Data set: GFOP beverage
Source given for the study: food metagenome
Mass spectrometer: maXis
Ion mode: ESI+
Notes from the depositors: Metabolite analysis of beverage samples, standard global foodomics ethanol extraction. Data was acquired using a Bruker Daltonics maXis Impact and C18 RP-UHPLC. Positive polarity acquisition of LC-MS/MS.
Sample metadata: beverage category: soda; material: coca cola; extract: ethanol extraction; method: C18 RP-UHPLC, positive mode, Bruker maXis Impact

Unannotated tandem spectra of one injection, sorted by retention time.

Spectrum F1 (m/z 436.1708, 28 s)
mass,I
85.030,5.5
127.040,11.2
145.050,30.6
163.061,24.0
180.087,20.4
205.055,3.3
214.061,3.4
226.129,7.8
228.076,3.5
231.085,100.0
232.087,4.9

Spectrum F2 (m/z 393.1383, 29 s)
mass,I
140.023,3.4
146.027,6.1
155.029,7.4
158.994,3.0
161.030,7.4
169.046,3.7
182.035,4.4
185.042,11.8
191.040,19.9
200.046,33.3
203.050,5.1
205.055,4.2
214.061,21.7
219.016,5.8
231.086,80.9
232.089,6.0
347.093,3.6
393.138,100.0

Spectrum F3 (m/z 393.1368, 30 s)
mass,I
146.025,8.5
149.030,6.7
152.024,10.5
155.029,19.5
161.026,9.8
170.036,10.8
170.997,7.8
182.033,16.6
185.040,16.7
191.040,69.2
200.044,81.7
205.054,12.9
209.052,7.1
214.062,55.3
231.055,7.2
231.084,95.2
347.099,7.5
393.136,100.0

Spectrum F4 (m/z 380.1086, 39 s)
mass,I
155.030,9.5
161.030,3.3
164.035,4.0
191.040,11.8
200.044,29.8
203.053,100.0
204.057,3.7
209.050,3.2

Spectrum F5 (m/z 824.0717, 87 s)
mass,I
203.054,100.0
204.054,13.0
644.010,39.7
645.008,6.9

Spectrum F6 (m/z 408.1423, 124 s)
mass,I
144.038,8.9
166.045,10.9
175.050,14.7
194.077,7.7
195.088,20.2
196.050,11.6
204.064,22.4
210.078,8.2
211.131,14.4
217.071,96.1
223.068,10.2
232.072,91.0
235.080,26.5
241.078,100.0
269.053,8.1
273.051,9.9
287.066,15.3
320.107,31.3

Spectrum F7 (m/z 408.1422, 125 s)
mass,I
144.038,7.3
153.043,7.2
166.046,13.3
175.051,7.2
194.082,8.2
195.089,13.8
204.065,19.9
210.079,7.4
211.133,15.8
217.071,81.7
223.068,11.1
232.073,81.5
232.254,5.1
235.081,21.2
241.077,100.0
269.057,8.5
287.067,11.1
320.108,23.4

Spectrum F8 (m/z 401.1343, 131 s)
mass,I
98.976,6.2
116.988,5.1
138.063,7.6
158.058,5.0
158.994,4.5
170.998,5.1
195.088,100.0
196.090,16.3
287.070,8.9
311.066,15.7
312.122,6.2
329.077,10.8

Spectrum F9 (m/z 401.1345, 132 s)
mass,I
98.975,6.2
110.976,4.0
116.988,7.0
138.069,10.5
189.008,6.1
195.057,4.7
195.089,100.0
196.093,9.6
202.106,4.8
203.056,4.9
293.056,6.2
311.067,19.8
312.119,6.1
323.060,4.6
329.079,8.1

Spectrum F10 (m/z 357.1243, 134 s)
mass,I
131.002,13.3
138.068,8.2
149.012,18.9
167.024,8.2
172.052,4.0
195.088,100.0
196.093,10.2
287.068,6.7
320.107,3.9
343.095,4.4

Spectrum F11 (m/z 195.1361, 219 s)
mass,I
83.062,5.5
107.049,4.5
110.072,18.5
123.043,6.8
135.048,4.7
138.067,100.0
139.068,4.5

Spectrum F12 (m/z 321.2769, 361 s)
mass,I
127.071,5.1
139.075,8.0
209.152,100.0
210.153,15.7
321.275,20.9

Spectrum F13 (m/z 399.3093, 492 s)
mass,I
175.014,12.9
399.309,100.0

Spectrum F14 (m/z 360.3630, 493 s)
mass,I
91.056,29.2
92.059,6.0
268.301,86.5
269.303,18.2
270.303,6.1
360.363,100.0

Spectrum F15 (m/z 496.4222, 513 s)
mass,I
177.112,5.1
203.054,35.0
494.567,100.0

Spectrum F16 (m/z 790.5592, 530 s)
mass,I
184.074,100.0
185.077,8.5
603.535,4.0
605.549,19.4
606.556,11.2
788.615,8.7

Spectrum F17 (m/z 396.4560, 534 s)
mass,I
203.056,7.9
284.334,11.9
396.456,100.0

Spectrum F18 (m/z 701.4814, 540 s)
mass,I
184.074,7.4
203.055,4.2
309.276,5.6
603.534,6.0
701.481,100.0

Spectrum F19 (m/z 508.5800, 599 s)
mass,I
184.072,4.4
203.053,25.6
204.058,4.9
506.568,8.1
508.583,100.0

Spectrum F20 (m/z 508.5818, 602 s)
mass,I
203.054,11.9
256.298,4.6
508.585,100.0

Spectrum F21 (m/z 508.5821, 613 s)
mass,I
203.057,24.1
506.570,7.3
508.582,100.0

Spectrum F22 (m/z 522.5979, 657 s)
mass,I
203.052,5.8
520.580,10.1
522.600,100.0

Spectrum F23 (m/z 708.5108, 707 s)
mass,I
190.901,3.4
203.053,7.6
439.203,12.3
440.209,4.5
495.266,58.5
496.268,15.1
497.275,5.0
551.328,77.2
552.330,25.3
553.337,8.2
607.391,100.0
608.395,51.0
609.396,6.6
663.453,81.7
664.454,47.6
665.455,10.6

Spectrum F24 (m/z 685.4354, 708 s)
mass,I
685.435,100.0

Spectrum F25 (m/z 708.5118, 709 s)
mass,I
439.203,10.3
495.266,65.8
496.271,21.3
497.275,3.5
551.329,91.7
552.331,32.7
553.338,6.5
607.391,100.0
608.395,46.3
609.398,9.2
663.453,92.5
664.458,51.1
665.461,10.6
708.512,3.3

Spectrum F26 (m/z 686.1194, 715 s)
mass,I
203.054,20.0
423.261,11.8
452.290,12.1
475.289,12.1
510.323,11.4
533.334,9.5
591.379,9.5
670.781,15.6
671.114,10.0
671.442,10.8
683.956,9.4
686.117,100.0

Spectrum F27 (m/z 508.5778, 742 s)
mass,I
135.004,8.9
162.951,5.0
203.054,28.9
508.583,100.0
